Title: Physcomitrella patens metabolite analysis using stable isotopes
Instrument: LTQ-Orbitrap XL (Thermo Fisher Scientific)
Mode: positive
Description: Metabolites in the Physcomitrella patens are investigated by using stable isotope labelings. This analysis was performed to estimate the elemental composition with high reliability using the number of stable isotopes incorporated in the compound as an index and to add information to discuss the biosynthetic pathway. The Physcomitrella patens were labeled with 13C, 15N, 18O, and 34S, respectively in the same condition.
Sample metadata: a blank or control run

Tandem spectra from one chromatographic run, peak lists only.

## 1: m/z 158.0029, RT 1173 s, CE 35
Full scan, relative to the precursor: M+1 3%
107.0629	27
117.0240	100

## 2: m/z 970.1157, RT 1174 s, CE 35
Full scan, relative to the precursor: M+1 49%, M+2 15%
782.9390	100
784.1050	5

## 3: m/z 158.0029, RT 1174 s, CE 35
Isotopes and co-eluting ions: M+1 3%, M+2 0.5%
107.0929	27
117.0316	100

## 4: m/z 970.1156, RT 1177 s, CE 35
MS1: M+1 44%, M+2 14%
783.0922	100

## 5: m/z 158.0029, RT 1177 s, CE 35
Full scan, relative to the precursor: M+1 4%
107.0923	30
117.0400	100

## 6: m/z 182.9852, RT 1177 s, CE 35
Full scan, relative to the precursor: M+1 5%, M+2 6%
139.0044	7
141.9626	100
165.0127	3

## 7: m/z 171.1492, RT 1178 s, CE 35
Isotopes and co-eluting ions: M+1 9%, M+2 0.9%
89.8967	5
106.9525	5
113.1185	9
125.1362	19
126.0832	3
130.1604	83
139.0764	2
143.0451	12
153.0963	100
154.0667	3
156.0332	4
161.1562	3
161.9353	6

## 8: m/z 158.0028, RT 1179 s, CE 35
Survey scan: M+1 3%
107.0398	29
117.0083	100

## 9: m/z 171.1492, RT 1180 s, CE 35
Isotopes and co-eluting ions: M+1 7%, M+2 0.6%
72.1004	15
89.1258	100
130.0713	4
153.1729	7

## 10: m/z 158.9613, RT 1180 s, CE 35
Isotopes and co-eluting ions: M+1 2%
97.0126	100
101.0591	3
107.0723	3
115.0094	17
117.0269	12
118.0291	8
128.9730	9
141.1791	3

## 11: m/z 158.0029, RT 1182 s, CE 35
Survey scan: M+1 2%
107.0431	27
117.0208	100

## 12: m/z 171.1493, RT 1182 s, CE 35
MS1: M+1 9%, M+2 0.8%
89.1115	100
130.1550	5
143.1907	2
153.0868	6

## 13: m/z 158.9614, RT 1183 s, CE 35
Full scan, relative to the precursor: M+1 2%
97.0374	100
101.0712	4
107.0637	3
114.9350	22
117.0619	11
118.0104	11
129.0386	8
141.1353	2

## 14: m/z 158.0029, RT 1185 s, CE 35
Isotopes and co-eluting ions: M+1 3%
107.0466	27
114.0807	2
117.0412	100

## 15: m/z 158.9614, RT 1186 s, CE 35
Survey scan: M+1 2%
77.1120	6
97.0426	100
101.0349	4
107.0589	4
115.0128	20
117.0383	9
118.0043	8
129.0326	9

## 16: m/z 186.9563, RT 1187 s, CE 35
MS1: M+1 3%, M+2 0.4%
97.0411	17
115.0501	27
124.9837	23
128.9375	8
142.0030	3
143.0131	20
145.9604	100
147.0817	4
163.9288	8
169.0918	6

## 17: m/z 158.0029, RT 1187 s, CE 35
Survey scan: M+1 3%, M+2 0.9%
107.0393	29
117.0298	100

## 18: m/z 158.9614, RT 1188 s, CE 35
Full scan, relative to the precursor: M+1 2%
97.0419	100
101.0600	3
107.0926	4
114.9717	19
117.0705	12
118.1066	9
128.9763	7
141.0075	2

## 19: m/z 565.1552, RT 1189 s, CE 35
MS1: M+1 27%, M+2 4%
409.1584	3
427.1349	16
428.0765	3
445.1413	7
446.1742	2
457.0831	6
469.0813	4
475.1824	2
481.1173	6
499.1409	17
500.1262	5
511.1357	17
512.2181	5
529.0783	31
530.1186	10
547.1342	100
548.1070	20

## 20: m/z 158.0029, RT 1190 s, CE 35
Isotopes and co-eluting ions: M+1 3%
107.0317	26
117.0213	100

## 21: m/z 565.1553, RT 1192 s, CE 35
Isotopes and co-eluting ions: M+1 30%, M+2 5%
409.1249	3
427.0884	22
428.2225	6
445.0775	7
457.0920	4
469.1570	3
475.0879	3
481.1332	6
482.0067	2
499.0684	18
500.1025	4
511.1102	21
512.1770	6
529.0428	40
530.0671	13
547.0362	100
548.0845	22

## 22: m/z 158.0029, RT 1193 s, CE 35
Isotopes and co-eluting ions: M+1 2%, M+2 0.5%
107.0285	29
117.0417	100

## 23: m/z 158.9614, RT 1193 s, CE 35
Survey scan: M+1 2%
77.1113	9
97.0420	100
101.0214	4
107.0474	3
114.9227	19
117.0653	12
118.0172	9
129.0836	8

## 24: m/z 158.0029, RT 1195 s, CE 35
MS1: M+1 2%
107.0280	26
117.0266	100

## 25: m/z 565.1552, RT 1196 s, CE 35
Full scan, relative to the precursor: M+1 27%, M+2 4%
409.2007	5
427.1102	32
445.1323	7
457.1792	5
475.0878	2
481.1028	11
499.2230	18
511.1144	27
529.0640	51
547.1594	100

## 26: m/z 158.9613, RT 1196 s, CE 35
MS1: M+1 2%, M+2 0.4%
97.0361	100
101.0981	3
107.1174	3
115.0614	17
117.0086	10
118.0626	9
129.0913	7
141.0838	3

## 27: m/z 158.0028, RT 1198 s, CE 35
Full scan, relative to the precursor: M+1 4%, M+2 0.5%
107.0463	27
117.0648	100

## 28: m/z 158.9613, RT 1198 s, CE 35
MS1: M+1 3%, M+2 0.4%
77.0703	5
97.0242	100
101.0605	3
107.1355	4
114.9693	18
117.0148	12
118.0267	8
129.0533	8
141.1304	2

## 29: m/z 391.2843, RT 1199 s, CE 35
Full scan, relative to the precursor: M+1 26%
149.1364	100
167.0464	28
278.2080	4
279.0171	29

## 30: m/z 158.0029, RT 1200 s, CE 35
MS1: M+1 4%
107.0649	26
117.0121	100

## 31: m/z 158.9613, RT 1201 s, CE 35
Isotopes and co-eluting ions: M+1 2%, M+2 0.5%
97.0301	100
101.0448	3
107.0468	3
115.0587	20
117.0121	12
118.0065	8
129.0067	7

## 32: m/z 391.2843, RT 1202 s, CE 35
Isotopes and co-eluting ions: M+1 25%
149.0299	100
167.0516	28
259.2173	2
279.0568	27

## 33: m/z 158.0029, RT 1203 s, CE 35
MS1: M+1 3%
107.1229	29
117.0502	100

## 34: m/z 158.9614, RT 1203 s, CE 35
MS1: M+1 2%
97.0340	100
101.0192	3
107.0596	3
115.0244	18
117.0103	9
118.0351	10
129.0056	9
131.1571	2
141.0427	3

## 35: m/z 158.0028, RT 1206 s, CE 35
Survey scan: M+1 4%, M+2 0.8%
107.0416	27
117.0226	100

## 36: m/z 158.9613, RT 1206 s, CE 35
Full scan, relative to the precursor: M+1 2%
97.0551	100
101.0461	3
107.1192	5
115.0273	18
117.0657	21
118.1031	8
129.0746	8
140.9937	3

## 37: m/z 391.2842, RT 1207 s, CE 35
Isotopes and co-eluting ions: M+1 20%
149.0499	100
167.0746	20
259.7992	6
279.0229	26
350.0341	2

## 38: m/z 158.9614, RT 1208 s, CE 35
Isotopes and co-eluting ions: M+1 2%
97.0694	100
101.0362	3
107.0555	4
115.0002	18
117.0472	12
118.0188	9
129.0213	7
141.1017	3

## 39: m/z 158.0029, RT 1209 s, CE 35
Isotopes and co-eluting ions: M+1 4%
107.0558	28
117.0033	100

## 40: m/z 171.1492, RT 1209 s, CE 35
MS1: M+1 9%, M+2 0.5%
73.0766	30
89.9524	5
107.0642	4
111.0859	15
114.8439	6
124.9869	15
126.0622	4
127.0370	3
130.0288	49
139.1771	3
142.0921	7
143.0825	31
150.1447	8
153.1182	100
153.8363	2
156.0228	5
168.1721	4

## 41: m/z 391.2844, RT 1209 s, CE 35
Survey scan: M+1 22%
149.1001	100
167.0502	24
260.0013	6
260.7460	4
278.3062	3
278.9844	24

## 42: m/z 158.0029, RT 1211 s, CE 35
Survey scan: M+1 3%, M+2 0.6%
107.0008	27
117.0039	100

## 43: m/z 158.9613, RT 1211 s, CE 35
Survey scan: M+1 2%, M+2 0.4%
77.1014	8
97.0001	100
100.9517	3
107.0998	3
114.9991	18
117.0057	12
118.0250	10
128.9674	8
141.1044	3

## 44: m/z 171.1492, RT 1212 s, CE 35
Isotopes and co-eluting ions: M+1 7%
70.9135	2
86.9695	2
95.0756	7
109.1334	14
111.1415	5
113.1215	3
127.0950	12
129.0978	30
130.0082	68
135.0708	37
139.0136	5
143.0468	33
153.1764	100
162.1057	5

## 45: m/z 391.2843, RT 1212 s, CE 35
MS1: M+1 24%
149.0553	100
167.1120	24
260.1569	12
260.9323	4
278.2629	6
279.0656	35

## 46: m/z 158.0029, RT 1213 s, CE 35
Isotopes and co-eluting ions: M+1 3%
107.0174	28
117.0462	100

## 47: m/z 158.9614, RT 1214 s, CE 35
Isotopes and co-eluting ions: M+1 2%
97.0035	100
101.0051	3
107.0625	3
115.1247	19
117.0068	11
118.0929	10
129.0907	10
141.0376	3

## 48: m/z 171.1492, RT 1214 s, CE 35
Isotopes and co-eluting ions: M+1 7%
72.1049	100
95.1303	3
101.0564	7
108.9700	2
125.1547	6
130.1284	27
135.1427	5
143.1614	11
150.0861	2
153.0590	38
161.9211	4

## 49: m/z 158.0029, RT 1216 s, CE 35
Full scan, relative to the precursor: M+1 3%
107.0451	28
117.0171	100

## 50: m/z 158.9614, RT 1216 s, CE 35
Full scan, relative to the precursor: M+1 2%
77.0953	9
97.0417	100
101.0663	3
107.1454	4
115.0885	20
117.0098	16
118.0177	11
129.0559	9
141.0939	3

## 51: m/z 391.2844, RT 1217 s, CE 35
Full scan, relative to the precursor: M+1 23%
149.0851	100
167.0930	23
278.8418	30

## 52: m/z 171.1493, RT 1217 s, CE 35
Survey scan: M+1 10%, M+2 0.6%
89.1176	100
130.1088	6

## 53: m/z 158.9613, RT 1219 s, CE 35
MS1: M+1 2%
97.0145	100
101.0114	3
107.1137	4
114.9437	19
117.0434	15
118.0021	8
129.0282	8
141.0053	2

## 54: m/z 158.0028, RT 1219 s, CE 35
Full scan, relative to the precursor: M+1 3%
107.0517	29
117.0265	100

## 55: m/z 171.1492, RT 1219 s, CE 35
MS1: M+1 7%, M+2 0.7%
72.0502	100
98.9393	2
125.1623	7
129.1520	8
130.1568	31
135.1434	6
141.0797	4
143.1459	4
150.1508	7
153.1492	33

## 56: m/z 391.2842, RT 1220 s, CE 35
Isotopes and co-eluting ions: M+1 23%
149.0638	100
167.0263	23
260.0872	8
279.0139	29
349.9958	2

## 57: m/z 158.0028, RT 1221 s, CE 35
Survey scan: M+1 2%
107.0590	26
117.0198	100

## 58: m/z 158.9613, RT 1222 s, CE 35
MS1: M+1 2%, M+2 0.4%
97.0305	100
100.9414	4
107.1164	4
114.9879	23
117.0304	13
118.0772	11
129.0963	8
141.1268	3

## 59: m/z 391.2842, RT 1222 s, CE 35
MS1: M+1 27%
149.0979	100
167.0279	22
278.2941	3
278.9878	28
350.0771	2
373.0390	2

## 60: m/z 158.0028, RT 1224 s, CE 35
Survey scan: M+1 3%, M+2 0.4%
107.0336	28
117.0317	100

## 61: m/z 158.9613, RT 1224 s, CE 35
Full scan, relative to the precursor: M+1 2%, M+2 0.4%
97.0194	100
101.0876	3
107.0845	3
114.9945	19
117.0210	11
117.9733	9
129.0175	10

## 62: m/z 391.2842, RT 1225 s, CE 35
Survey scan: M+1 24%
149.0558	100
166.9984	19
278.8923	31

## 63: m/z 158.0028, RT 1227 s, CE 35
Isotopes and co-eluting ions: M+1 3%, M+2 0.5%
107.0376	27
117.0274	100
